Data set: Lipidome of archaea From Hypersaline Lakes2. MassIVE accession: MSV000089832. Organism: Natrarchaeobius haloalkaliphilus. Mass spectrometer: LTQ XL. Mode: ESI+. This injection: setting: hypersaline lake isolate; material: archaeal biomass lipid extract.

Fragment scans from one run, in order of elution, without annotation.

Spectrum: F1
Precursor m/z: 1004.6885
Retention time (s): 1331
mass, Int.
313.3522, 52
357.4026, 54
371.3661, 52
385.4287, 64
425.3754, 74
453.3860, 57
545.6674, 55
589.4225, 61
613.7057, 61
681.7352, 53
903.9222, 74
985.8909, 1000
986.9716, 664
988.0483, 258

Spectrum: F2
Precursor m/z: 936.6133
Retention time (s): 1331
mass, Int.
385.4442, 43
519.6328, 33
521.4753, 31
547.5107, 32
589.4906, 42
615.6295, 44
657.6828, 52
683.8312, 31
725.7055, 30
837.7884, 46
917.1325, 33
917.7531, 159
918.7154, 121
919.8865, 1000

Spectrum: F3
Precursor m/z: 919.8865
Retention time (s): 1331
mass, Int.
397.3741, 196
521.3727, 186
571.4324, 223
601.5674, 232
683.8061, 213
725.7640, 215
799.5024, 391
800.6523, 246
813.5925, 391
814.4958, 218
821.9905, 1000
837.6798, 241
899.7079, 236
900.4938, 219

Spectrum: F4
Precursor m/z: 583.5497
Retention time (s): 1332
mass, Int.
133.0681, 483
177.2267, 440
221.1744, 288
257.2061, 554
265.2701, 292
301.2358, 539
309.2913, 353
353.2732, 148
371.3123, 127
415.2654, 1000
416.2337, 156
495.4980, 413
496.5028, 132
539.3832, 343

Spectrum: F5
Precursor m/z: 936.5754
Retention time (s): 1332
mass, Int.
357.2702, 44
425.4683, 49
493.3775, 39
521.5189, 36
561.6037, 44
589.6611, 45
615.6727, 51
657.6651, 41
821.8657, 56
837.9249, 42
917.0878, 36
917.7048, 172
918.7854, 130
919.8665, 1000

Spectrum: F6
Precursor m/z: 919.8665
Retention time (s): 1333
mass, Int.
379.3973, 370
397.3491, 352
559.7447, 387
601.6303, 323
639.5270, 490
671.7600, 354
683.8696, 463
799.6057, 450
800.5040, 445
813.5385, 480
814.5543, 361
821.9425, 1000
899.5925, 475
900.6345, 309

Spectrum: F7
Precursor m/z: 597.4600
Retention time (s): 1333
mass, Int.
133.0944, 332
177.2043, 342
221.1388, 258
265.2723, 272
271.2512, 387
309.2395, 278
315.2504, 526
327.2784, 97
353.2578, 144
397.4441, 99
415.2831, 1000
416.4348, 169
509.4393, 366
553.4344, 313

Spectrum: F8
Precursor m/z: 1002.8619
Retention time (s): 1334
mass, Int.
357.3717, 47
453.5493, 55
521.4022, 39
545.6081, 60
655.6965, 42
657.6258, 51
663.5992, 131
664.6371, 40
681.7584, 47
749.7964, 43
767.7446, 53
903.9913, 84
983.5869, 100
985.8386, 1000

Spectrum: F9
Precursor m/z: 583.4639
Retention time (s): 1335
mass, Int.
133.1213, 415
177.1318, 396
221.1882, 276
227.2491, 431
257.2739, 487
265.1959, 334
301.2781, 574
309.2603, 308
353.2780, 204
415.3443, 1000
416.3297, 153
495.4564, 445
496.5391, 121
539.4551, 337

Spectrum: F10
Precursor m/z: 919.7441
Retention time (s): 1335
mass, Int.
397.3350, 293
425.3921, 212
521.5151, 347
561.6350, 210
589.6250, 371
625.5956, 208
669.7209, 244
683.7883, 282
699.7430, 219
739.8855, 228
799.6511, 328
813.6041, 426
821.8027, 1000
899.6900, 387

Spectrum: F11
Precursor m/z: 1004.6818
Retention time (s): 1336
mass, Int.
371.3435, 55
385.4025, 61
399.4347, 44
425.2699, 52
613.6931, 55
699.8452, 45
713.7986, 44
725.5295, 47
835.8391, 45
888.0554, 48
903.8074, 85
985.9106, 1000
986.9442, 557
987.9416, 126

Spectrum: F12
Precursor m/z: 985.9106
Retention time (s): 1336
mass, Int.
441.4996, 327
455.4357, 359
517.5103, 509
667.8045, 441
681.8347, 401
683.0269, 419
695.9073, 365
723.8066, 440
750.7341, 327
751.7373, 325
834.2018, 366
877.7727, 433
888.1251, 1000
889.8539, 459

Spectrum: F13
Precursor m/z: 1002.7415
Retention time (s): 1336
mass, Int.
385.3943, 43
477.5765, 38
577.5125, 38
613.7393, 43
655.6597, 40
663.6255, 144
664.6655, 49
781.7385, 55
835.7831, 46
903.8995, 88
983.1588, 101
983.9378, 79
984.8296, 82
985.8774, 1000

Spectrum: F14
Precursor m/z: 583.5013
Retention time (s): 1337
mass, Int.
133.0569, 343
177.1523, 455
221.1441, 292
227.2886, 278
257.1271, 443
265.2254, 346
301.2578, 537
309.2765, 266
353.2386, 161
415.2798, 1000
416.3333, 192
495.4878, 412
496.5800, 135
539.4231, 292

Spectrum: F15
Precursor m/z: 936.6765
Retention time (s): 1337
mass, Int.
357.3069, 35
385.4327, 41
425.3873, 41
493.4492, 42
519.5438, 36
521.5076, 49
589.5989, 36
615.7857, 42
657.6257, 45
821.8673, 35
837.8434, 47
917.8911, 116
919.0842, 131
919.9302, 1000

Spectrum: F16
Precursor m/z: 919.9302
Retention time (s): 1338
mass, Int.
329.2656, 239
521.5677, 249
533.5800, 279
613.6775, 237
629.6245, 269
657.7539, 250
671.6663, 278
683.6081, 324
699.6951, 275
725.7126, 237
799.7020, 251
813.5698, 325
821.8724, 1000
823.8537, 265

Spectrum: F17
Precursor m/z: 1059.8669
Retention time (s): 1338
mass, Int.
406.4462, 35
663.7083, 32
850.7578, 109
1007.1094, 26
1022.7868, 37
1024.0663, 115
1024.7618, 357
1039.8732, 88
1040.8776, 94
1042.1489, 321
1042.7694, 1000
1043.4839, 45
1057.3162, 86
1058.1233, 32

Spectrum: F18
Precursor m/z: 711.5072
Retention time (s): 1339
mass, Int.
221.1832, 312
265.1988, 376
309.2635, 375
341.2726, 624
342.3812, 142
353.1326, 273
385.3624, 706
386.4423, 152
397.3586, 168
459.3821, 1000
460.5229, 177
623.5045, 369
667.5698, 396
668.6621, 140

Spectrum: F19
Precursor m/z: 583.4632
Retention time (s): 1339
mass, Int.
133.1500, 388
177.1084, 403
221.2247, 254
227.2462, 307
257.2053, 427
265.1986, 279
301.2348, 621
302.3679, 106
309.2728, 261
353.2967, 136
415.3080, 1000
416.3047, 175
495.4265, 417
539.4190, 349

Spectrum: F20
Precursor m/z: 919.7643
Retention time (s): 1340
mass, Int.
465.4471, 314
521.4475, 375
615.5978, 346
629.6462, 356
671.6097, 320
683.8099, 604
697.8056, 323
725.7282, 418
739.7550, 320
813.5896, 536
821.3566, 518
822.0456, 1000
823.7568, 318
837.7299, 464

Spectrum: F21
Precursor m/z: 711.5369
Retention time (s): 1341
mass, Int.
177.1425, 440
221.2638, 213
265.2181, 421
309.2912, 364
341.2466, 600
353.3086, 310
385.3605, 648
386.4312, 217
397.3312, 158
459.3583, 1000
460.4816, 218
623.4796, 542
624.4977, 170
667.5865, 496

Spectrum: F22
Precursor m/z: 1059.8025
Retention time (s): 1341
mass, Int.
481.4958, 30
850.7326, 133
1021.6184, 26
1022.8373, 32
1024.6777, 576
1032.8716, 29
1038.9731, 70
1040.0448, 169
1040.8354, 157
1042.1776, 408
1042.8469, 1000
1043.8079, 55
1056.7202, 60
1057.7830, 57

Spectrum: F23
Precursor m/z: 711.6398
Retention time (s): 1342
mass, Int.
177.2073, 410
221.2359, 279
265.2860, 411
309.2349, 459
341.3239, 805
353.3297, 177
385.2319, 858
386.3163, 193
397.2838, 220
459.4234, 1000
460.3600, 200
623.5406, 497
667.5293, 437
668.5045, 199

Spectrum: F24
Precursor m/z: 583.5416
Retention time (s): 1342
mass, Int.
177.1535, 457
221.2467, 255
227.2420, 403
257.2565, 480
265.2253, 295
301.2326, 493
309.2258, 195
327.3361, 97
353.3805, 152
371.1969, 100
415.3559, 1000
416.3407, 197
495.4107, 378
539.5009, 299

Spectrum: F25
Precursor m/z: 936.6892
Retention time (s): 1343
mass, Int.
385.4258, 39
425.4178, 39
451.5187, 41
453.3450, 41
521.4349, 37
561.6633, 39
589.5732, 43
615.7605, 40
629.6961, 46
657.6850, 50
837.9034, 48
917.8064, 152
918.7955, 131
919.9111, 1000

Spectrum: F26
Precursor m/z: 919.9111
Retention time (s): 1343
mass, Int.
411.4236, 223
493.5294, 226
519.5181, 254
521.6760, 238
585.4058, 264
643.5793, 328
655.5701, 335
657.6094, 343
683.7954, 227
697.7007, 267
739.8221, 237
793.5919, 286
813.3912, 228
821.8577, 1000

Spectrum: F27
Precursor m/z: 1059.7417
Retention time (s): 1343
mass, Int.
609.6562, 34
850.5961, 65
939.8143, 30
1022.0894, 39
1022.8770, 62
1023.5852, 45
1024.7239, 339
1038.8640, 44
1039.9393, 112
1040.8926, 187
1041.9803, 126
1042.7557, 1000
1056.8843, 40
1057.7731, 60

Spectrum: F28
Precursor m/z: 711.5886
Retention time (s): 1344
mass, Int.
177.1189, 412
221.1592, 254
265.2531, 348
309.2141, 349
341.3214, 564
353.2025, 234
385.3053, 660
386.3960, 156
397.3351, 136
459.3322, 1000
460.3426, 137
623.5635, 448
624.6507, 134
667.5008, 448

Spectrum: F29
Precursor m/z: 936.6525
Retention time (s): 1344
mass, Int.
385.2846, 50
425.4500, 48
519.5492, 41
521.4984, 48
561.6075, 42
589.7391, 45
657.6944, 47
671.6617, 38
725.7226, 40
821.9760, 42
837.9411, 45
917.7666, 167
918.7648, 134
919.8693, 1000

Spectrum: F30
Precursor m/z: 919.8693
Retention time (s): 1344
mass, Int.
397.3311, 288
465.4285, 252
521.6010, 332
615.8634, 237
669.6823, 225
671.6408, 276
683.5757, 341
697.7250, 410
725.6985, 257
739.7183, 354
793.6801, 322
813.5440, 371
821.8619, 1000
837.8866, 269

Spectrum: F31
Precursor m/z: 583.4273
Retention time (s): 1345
mass, Int.
133.0824, 448
177.1499, 391
221.1560, 280
227.2062, 644
257.2563, 502
265.2744, 306
301.2740, 622
309.1553, 268
353.2204, 152
415.3037, 1000
416.3696, 198
495.4684, 397
539.4077, 373
540.4800, 125

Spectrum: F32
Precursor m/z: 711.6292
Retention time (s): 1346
mass, Int.
177.1093, 322
221.0958, 240
265.2299, 318
309.3074, 252
341.2920, 616
342.4117, 143
353.2274, 244
385.3027, 731
386.3950, 196
459.4189, 1000
623.5109, 502
624.5984, 191
667.4859, 446
668.6428, 161

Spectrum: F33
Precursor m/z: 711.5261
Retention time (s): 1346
mass, Int.
177.1894, 407
221.1586, 203
265.1701, 349
309.2587, 240
341.2098, 689
353.2452, 221
385.3111, 670
397.3261, 161
459.3299, 1000
460.4128, 159
579.6411, 157
623.4541, 441
667.5155, 411
668.6791, 195

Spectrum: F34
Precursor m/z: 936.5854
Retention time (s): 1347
mass, Int.
385.3906, 55
425.5100, 43
453.3378, 43
493.5510, 40
519.5736, 37
547.5215, 37
589.5957, 42
615.5823, 52
657.6561, 50
821.9401, 45
837.7806, 39
917.8770, 195
918.8331, 137
919.8432, 1000

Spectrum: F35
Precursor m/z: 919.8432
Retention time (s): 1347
mass, Int.
465.4777, 246
477.2592, 222
507.5895, 275
521.5452, 221
535.5496, 300
547.5019, 255
587.4573, 230
615.7047, 268
655.9816, 214
657.6561, 371
683.7534, 210
739.6182, 296
821.7613, 1000
837.8673, 238

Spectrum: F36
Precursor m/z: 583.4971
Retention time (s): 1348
mass, Int.
133.1355, 427
177.2142, 393
221.2246, 335
227.2556, 881
257.1820, 462
265.2030, 314
301.2193, 567
309.2612, 247
353.2503, 127
415.3138, 1000
416.3094, 192
495.5630, 390
539.4315, 399
540.4435, 114

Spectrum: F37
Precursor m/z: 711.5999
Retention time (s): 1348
mass, Int.
177.1491, 372
221.1658, 243
265.1819, 320
297.3498, 159
309.2056, 417
341.3579, 593
353.2904, 219
385.2842, 637
397.2932, 181
459.3187, 1000
460.3876, 157
623.4818, 505
667.5797, 383
668.5834, 214

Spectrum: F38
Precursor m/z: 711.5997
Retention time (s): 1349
mass, Int.
221.0825, 318
265.2767, 326
309.2917, 368
341.3172, 653
353.2608, 237
385.3081, 694
386.3230, 183
459.3399, 1000
460.5178, 152
579.4802, 137
623.4841, 490
624.6285, 179
667.5504, 341
668.6887, 142

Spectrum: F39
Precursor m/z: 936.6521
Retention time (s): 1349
mass, Int.
383.3634, 43
425.3873, 49
453.4076, 49
493.3619, 48
521.5125, 44
547.5860, 41
561.4677, 43
589.5397, 52
615.7675, 40
657.7781, 48
837.6046, 65
917.8742, 237
919.0339, 307
919.8163, 1000

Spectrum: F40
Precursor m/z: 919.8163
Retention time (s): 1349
mass, Int.
453.3341, 354
521.6110, 396
561.6186, 417
589.5894, 363
603.4866, 513
625.4065, 427
629.6768, 326
655.6926, 368
683.6174, 343
819.9545, 469
821.9462, 1000
823.6825, 358
899.6459, 431
917.9774, 316

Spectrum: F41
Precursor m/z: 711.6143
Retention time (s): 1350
mass, Int.
177.1705, 395
221.2101, 250
265.1765, 345
309.3179, 269
341.2883, 545
353.2666, 228
385.3541, 806
386.3394, 124
397.2444, 131
459.3053, 1000
460.3998, 166
623.5479, 425
624.5242, 184
667.5026, 390

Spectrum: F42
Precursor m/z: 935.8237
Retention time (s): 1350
mass, Int.
231.2561, 69
357.3552, 65
397.4086, 52
425.4537, 54
453.3904, 60
493.2996, 85
519.6285, 55
521.4774, 63
535.4670, 57
793.8015, 55
821.9029, 60
917.8313, 1000
918.8538, 473
919.9184, 721

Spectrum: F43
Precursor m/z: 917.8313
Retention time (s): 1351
mass, Int.
397.3151, 309
571.6039, 313
585.5130, 641
625.4445, 405
657.9456, 303
773.5601, 397
788.0550, 421
799.6067, 1000
800.6854, 397
807.7903, 311
819.9684, 859
821.8306, 295
835.9615, 383
899.4958, 567

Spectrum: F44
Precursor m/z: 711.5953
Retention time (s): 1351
mass, Int.
177.1320, 378
221.1183, 333
265.2653, 332
309.1894, 319
341.3067, 500
353.2347, 232
385.2752, 661
386.2403, 164
459.3984, 1000
460.4223, 176
579.4892, 152
623.5881, 390
667.6378, 363
668.7060, 126

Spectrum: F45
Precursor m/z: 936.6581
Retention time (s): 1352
mass, Int.
357.3955, 43
385.3413, 65
425.4692, 55
453.4523, 41
561.4363, 47
589.6610, 42
615.7845, 53
629.5457, 47
657.6565, 42
821.9637, 54
917.2599, 45
917.9420, 245
919.0078, 244
919.8253, 1000

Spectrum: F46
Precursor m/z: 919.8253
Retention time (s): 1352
mass, Int.
477.5469, 212
521.5406, 274
561.5548, 172
589.7222, 359
603.7386, 186
615.6296, 204
627.6983, 180
643.7009, 246
657.7456, 176
671.6891, 171
683.7134, 225
821.7866, 1000
837.8330, 294
917.8140, 288

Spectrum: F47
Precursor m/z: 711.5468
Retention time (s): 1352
mass, Int.
177.1173, 426
221.2209, 303
265.1626, 356
309.2290, 320
341.2869, 631
353.3525, 257
385.3309, 822
386.3282, 194
459.3056, 1000
460.4181, 182
623.5408, 426
624.6489, 166
667.6020, 514
668.7027, 155

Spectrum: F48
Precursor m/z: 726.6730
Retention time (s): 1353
mass, Int.
221.1527, 23
265.2408, 27
309.1996, 26
341.3446, 34
353.3008, 22
385.4342, 35
459.4253, 78
623.5084, 26
667.7337, 24
709.6094, 433
710.8662, 260
711.5928, 1000

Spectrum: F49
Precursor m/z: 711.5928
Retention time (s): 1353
mass, Int.
177.1018, 444
265.2615, 361
309.2979, 337
339.3174, 170
341.3525, 376
353.2590, 200
371.3630, 131
383.2801, 124
384.9131, 155
459.3739, 1000
579.6689, 137
623.4792, 328
665.5995, 164
667.7163, 283

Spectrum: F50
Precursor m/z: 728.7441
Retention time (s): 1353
mass, Int.
177.2085, 25
221.2158, 21
265.3086, 25
309.3206, 33
341.4061, 35
353.2996, 23
385.3454, 41
459.3397, 54
709.6148, 171
711.4521, 1000
712.5522, 388

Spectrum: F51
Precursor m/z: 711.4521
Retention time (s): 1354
mass, Int.
177.2122, 325
221.2031, 280
265.2328, 309
309.2620, 333
353.3255, 322
385.2238, 651
397.2529, 130
441.3009, 125
459.3259, 1000
460.3511, 192
623.5614, 476
667.6486, 387
668.6434, 134
693.5891, 106

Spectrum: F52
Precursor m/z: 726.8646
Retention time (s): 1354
mass, Int.
177.1129, 28
221.1605, 25
265.2261, 26
309.2321, 27
341.2360, 39
353.2988, 20
385.2885, 47
459.3566, 75
667.6398, 25
709.5536, 319
710.6661, 140
711.6249, 1000

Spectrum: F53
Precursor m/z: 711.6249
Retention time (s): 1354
mass, Int.
177.1612, 311
221.1893, 245
265.2249, 311
309.1680, 367
339.2521, 201
341.3556, 493
353.2718, 226
385.4050, 616
397.3906, 137
441.3401, 144
459.4769, 1000
621.4507, 158
623.5910, 280
667.6733, 401

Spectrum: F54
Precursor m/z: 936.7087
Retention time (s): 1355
mass, Int.
385.4470, 41
425.3940, 51
453.4262, 44
493.5606, 42
521.5298, 58
589.5867, 56
629.4984, 49
657.7232, 59
699.5914, 37
725.6158, 39
837.9076, 38
917.8345, 264
918.9807, 224
919.9003, 1000

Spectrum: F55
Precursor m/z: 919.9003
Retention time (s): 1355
mass, Int.
465.4304, 281
493.4774, 235
521.3799, 266
561.6312, 290
585.5157, 247
587.5735, 275
589.6740, 311
601.7625, 333
603.6948, 288
697.9197, 231
739.8943, 310
799.6354, 339
821.2603, 301
821.9833, 1000

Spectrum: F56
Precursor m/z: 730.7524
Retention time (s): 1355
mass, Int.
265.2198, 22
309.2457, 22
341.3713, 31
385.2798, 43
459.3787, 61
623.5754, 21
667.5615, 26
711.6229, 1000
712.6087, 402
713.5928, 113

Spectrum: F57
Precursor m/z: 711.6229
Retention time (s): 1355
mass, Int.
177.1501, 382
221.1920, 311
265.1629, 296
297.3353, 164
309.2865, 318
341.2707, 608
353.3042, 235
385.2422, 663
386.4380, 157
397.3773, 155
459.2888, 1000
460.3883, 222
623.5521, 514
667.5662, 322

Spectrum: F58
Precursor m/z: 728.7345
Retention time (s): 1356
mass, Int.
177.0968, 31
221.2148, 29
265.2260, 40
309.1693, 29
341.2876, 35
353.3023, 26
385.3460, 40
459.3378, 85
623.6568, 28
667.5877, 25
709.5988, 414
710.6761, 236
711.5922, 1000
712.5568, 400

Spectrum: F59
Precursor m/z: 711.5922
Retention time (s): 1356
mass, Int.
177.1014, 345
221.2581, 222
265.3065, 341
309.2430, 267
339.3439, 216
341.3046, 410
353.3795, 232
383.2609, 187
385.2572, 458
459.2846, 1000
460.2800, 215
623.6071, 302
665.6092, 145
667.5947, 170

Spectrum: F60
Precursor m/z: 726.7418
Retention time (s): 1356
mass, Int.
177.2226, 38
221.2613, 25
265.1011, 42
309.2410, 50
339.3082, 37
341.3041, 24
353.2576, 24
383.2686, 28
385.4213, 27
459.4199, 113
621.5555, 31
709.6006, 1000
710.7198, 407
711.5986, 762

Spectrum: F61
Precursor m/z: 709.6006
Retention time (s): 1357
mass, Int.
177.0860, 255
221.1116, 281
265.2473, 235
309.2830, 327
339.2473, 410
353.1604, 222
383.2746, 310
415.2857, 133
459.5143, 1000
460.5581, 125
621.4097, 307
665.5427, 335
666.7567, 130
691.4495, 161

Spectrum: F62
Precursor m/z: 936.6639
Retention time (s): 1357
mass, Int.
385.4100, 44
425.4709, 48
519.6570, 40
521.5305, 40
561.6432, 51
615.6544, 41
629.6807, 43
657.6601, 42
713.7608, 41
725.6960, 48
837.7901, 42
917.8305, 260
918.8547, 232
919.9148, 1000

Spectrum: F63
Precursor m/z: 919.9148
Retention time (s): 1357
mass, Int.
385.4246, 430
561.5755, 311
601.5248, 314
603.6112, 388
615.6764, 566
631.5955, 351
671.5921, 385
725.4769, 327
793.7631, 420
807.7174, 398
819.8367, 326
821.8812, 1000
823.9266, 300
917.8228, 365

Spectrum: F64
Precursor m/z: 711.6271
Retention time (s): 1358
mass, Int.
177.1873, 359
221.1765, 298
265.2357, 354
309.1823, 328
341.3743, 586
353.3229, 269
385.3601, 769
397.3660, 202
459.4273, 1000
460.4913, 143
623.4868, 426
624.6337, 154
667.6566, 427
668.6846, 219

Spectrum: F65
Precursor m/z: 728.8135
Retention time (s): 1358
mass, Int.
177.1688, 43
265.1119, 55
309.2620, 44
339.3356, 35
341.3436, 32
353.2467, 40
385.3541, 43
397.3333, 25
459.3461, 104
709.5079, 961
710.6074, 443
711.5903, 1000
712.6238, 342
713.6486, 26

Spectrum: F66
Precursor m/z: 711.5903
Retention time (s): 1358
mass, Int.
177.1889, 323
221.1170, 271
265.2634, 289
309.2369, 374
339.3477, 303
341.3268, 297
353.2798, 226
383.3210, 241
385.4254, 218
459.3919, 1000
621.4459, 215
623.4739, 225
665.4874, 291
667.6472, 204

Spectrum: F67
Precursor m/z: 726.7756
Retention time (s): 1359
mass, Int.
177.2092, 25
221.1380, 23
265.2869, 33
309.2642, 33
353.3866, 25
383.2684, 32
385.4321, 20
459.3718, 82
621.5327, 24
665.6076, 27
709.4999, 1000
710.5795, 412
711.5485, 384

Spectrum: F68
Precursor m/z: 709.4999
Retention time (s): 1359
mass, Int.
177.2256, 312
221.1260, 218
265.1370, 255
309.3241, 329
339.2449, 328
353.2196, 205
383.2687, 398
397.3619, 148
459.3081, 1000
460.4730, 208
489.5044, 140
577.4415, 178
621.4885, 352
665.4992, 390

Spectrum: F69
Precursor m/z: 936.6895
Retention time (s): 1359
mass, Int.
357.2751, 47
385.3400, 59
425.4589, 55
493.5494, 47
547.6479, 41
563.5824, 41
589.6555, 49
615.6348, 44
657.6324, 49
725.7669, 40
837.7994, 58
917.8557, 316
919.0786, 302
919.8575, 1000

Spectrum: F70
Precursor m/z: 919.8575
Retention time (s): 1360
mass, Int.
477.5641, 236
521.5409, 274
601.6638, 243
631.6027, 235
657.7879, 395
683.5048, 370
697.7096, 268
725.6667, 277
739.7039, 219
799.5040, 374
819.9684, 211
821.8991, 1000
837.9492, 250
917.8091, 234

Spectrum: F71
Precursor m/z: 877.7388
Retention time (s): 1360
mass, Int.
211.1287, 282
339.4177, 165
357.4409, 233
373.2784, 723
374.4022, 133
427.4617, 356
527.4951, 548
579.5054, 245
597.5258, 211
723.6828, 1000
724.6501, 396
803.6929, 720
804.8056, 352
859.6827, 327

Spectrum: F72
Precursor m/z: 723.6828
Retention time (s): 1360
mass, Int.
210.8576, 56
225.1639, 61
281.2561, 36
355.4255, 66
373.3934, 1000
374.3962, 154
425.4400, 62
443.3312, 263
444.2611, 21
705.8616, 47

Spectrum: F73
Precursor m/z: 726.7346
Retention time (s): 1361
mass, Int.
177.2240, 35
265.2775, 30
309.2877, 29
339.3599, 29
383.2636, 33
459.3433, 60
621.5999, 23
665.6105, 21
709.5555, 1000
710.5311, 378
711.5608, 155

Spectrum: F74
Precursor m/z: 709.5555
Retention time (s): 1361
mass, Int.
177.2016, 389
221.1459, 268
265.2880, 346
309.2621, 280
339.2537, 464
353.3147, 227
383.3157, 467
459.4683, 1000
460.4362, 141
603.5140, 133
621.6003, 526
622.6584, 182
665.5932, 387
666.6276, 151

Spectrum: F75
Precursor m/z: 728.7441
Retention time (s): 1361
mass, Int.
221.1861, 22
265.2997, 32
309.3031, 32
339.2828, 35
353.1907, 25
383.4074, 31
459.4014, 78
621.5839, 26
665.6124, 21
709.6628, 1000
710.6301, 388
711.5819, 427
712.4739, 147

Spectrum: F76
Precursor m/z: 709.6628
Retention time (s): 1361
mass, Int.
221.1467, 279
265.1662, 302
309.2541, 272
339.3400, 446
340.3734, 143
353.2832, 237
383.3912, 342
397.3786, 124
459.3561, 1000
460.4159, 194
577.6442, 124
621.4974, 427
622.4209, 149
665.5483, 377

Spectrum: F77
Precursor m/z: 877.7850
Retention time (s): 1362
mass, Int.
211.0312, 321
339.3127, 281
357.3329, 432
373.2983, 903
374.3987, 263
509.4636, 219
527.3909, 614
579.4899, 301
597.5261, 230
723.4973, 1000
724.6955, 402
803.7474, 929
804.7130, 402
859.6192, 366

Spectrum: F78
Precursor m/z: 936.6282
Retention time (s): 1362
mass, Int.
385.4534, 49
425.4484, 48
453.4186, 41
521.4627, 43
589.6326, 45
629.6896, 41
657.7006, 52
713.7815, 40
725.7676, 41
821.8813, 42
837.9368, 50
917.7215, 282
918.8726, 217
919.9009, 1000

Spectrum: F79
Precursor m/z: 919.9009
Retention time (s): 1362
mass, Int.
397.4109, 387
493.4595, 293
587.5694, 344
589.6440, 360
601.4656, 470
629.6492, 376
657.5647, 448
671.6554, 421
725.6868, 384
799.4389, 366
820.0229, 322
821.9018, 1000
823.8146, 292
917.7830, 338

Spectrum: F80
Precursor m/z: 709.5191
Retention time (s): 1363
mass, Int.
177.1797, 333
221.1658, 221
265.2388, 315
309.2929, 281
339.3162, 501
353.2997, 178
383.2773, 377
384.3345, 123
415.4374, 151
459.3958, 1000
460.3618, 130
621.4935, 389
665.5939, 358
666.6826, 126

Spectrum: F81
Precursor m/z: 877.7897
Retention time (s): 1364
mass, Int.
211.0918, 253
357.2722, 380
373.3497, 578
374.4564, 127
427.4481, 377
505.6179, 173
527.4667, 557
579.4755, 194
597.5847, 237
723.5488, 1000
724.5906, 366
803.7773, 634
804.7426, 418
859.7676, 239

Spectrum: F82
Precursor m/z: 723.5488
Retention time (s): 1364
mass, Int.
155.0740, 23
167.1282, 21
183.2298, 45
184.1913, 23
210.9035, 30
355.3461, 57
357.4191, 76
373.3964, 1000
374.3472, 106
427.7583, 58
443.1598, 143

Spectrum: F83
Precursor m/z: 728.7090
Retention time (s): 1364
mass, Int.
221.2736, 22
265.1340, 27
309.2773, 35
339.3426, 30
383.3548, 22
459.4326, 62
621.6053, 22
665.5745, 23
709.6069, 1000
710.6398, 399
711.6160, 296
712.6746, 83

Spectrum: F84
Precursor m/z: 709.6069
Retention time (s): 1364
mass, Int.
221.1720, 273
265.2375, 347
309.2868, 288
339.2679, 433
353.2553, 183
383.2524, 483
397.2848, 135
459.3725, 1000
460.4774, 201
577.6060, 150
603.4943, 101
621.4797, 390
665.5602, 483
666.7073, 132

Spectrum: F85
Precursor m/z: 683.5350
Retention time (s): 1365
mass, Int.
177.2093, 398
221.1327, 265
265.2573, 409
309.2230, 320
313.2642, 677
353.2401, 235
357.3276, 619
358.3383, 147
415.3329, 170
459.4117, 1000
551.4977, 117
595.4868, 445
596.5925, 163
639.5809, 462

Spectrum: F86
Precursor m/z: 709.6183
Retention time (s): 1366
mass, Int.
177.1753, 383
221.2041, 251
265.1625, 337
309.1765, 364
339.2798, 573
353.2784, 245
383.2729, 445
441.2978, 180
459.3777, 1000
460.3156, 184
577.5215, 178
621.4829, 508
665.5038, 570
666.6513, 182

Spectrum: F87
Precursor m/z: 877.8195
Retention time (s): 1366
mass, Int.
211.1280, 239
339.2797, 248
357.2871, 357
373.3670, 705
427.4605, 312
509.5081, 142
527.3670, 532
579.4359, 207
597.4584, 156
723.5403, 1000
724.6833, 537
803.7589, 704
804.8335, 352
859.6337, 226

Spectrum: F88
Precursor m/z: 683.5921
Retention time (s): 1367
mass, Int.
177.0750, 415
221.2021, 229
265.2248, 368
309.2537, 341
313.2628, 615
353.3578, 216
357.2167, 764
397.1925, 135
459.3087, 1000
460.3727, 198
463.4792, 147
551.5563, 180
595.5321, 460
639.5440, 439

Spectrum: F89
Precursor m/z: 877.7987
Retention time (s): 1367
mass, Int.
211.1374, 216
337.4087, 125
357.3829, 356
373.2906, 453
435.5225, 71
443.4875, 107
505.5139, 73
509.5426, 176
527.5092, 290
579.5829, 150
597.6614, 126
723.6081, 1000
803.8235, 620
859.7920, 225

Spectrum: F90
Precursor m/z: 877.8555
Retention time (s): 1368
mass, Int.
211.0651, 274
339.2822, 215
357.4023, 333
373.2814, 667
509.4905, 161
527.4512, 514
579.5058, 168
597.5290, 199
723.6495, 1000
724.7020, 377
803.6805, 686
804.6235, 320
859.6848, 237
860.8169, 188

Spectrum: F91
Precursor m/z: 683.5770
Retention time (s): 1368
mass, Int.
177.1719, 471
221.1084, 384
265.2556, 444
309.1988, 342
353.3348, 287
357.2671, 872
358.1968, 153
397.3650, 158
415.4679, 165
459.4143, 1000
460.4091, 158
551.4796, 178
595.5480, 450
639.5756, 532
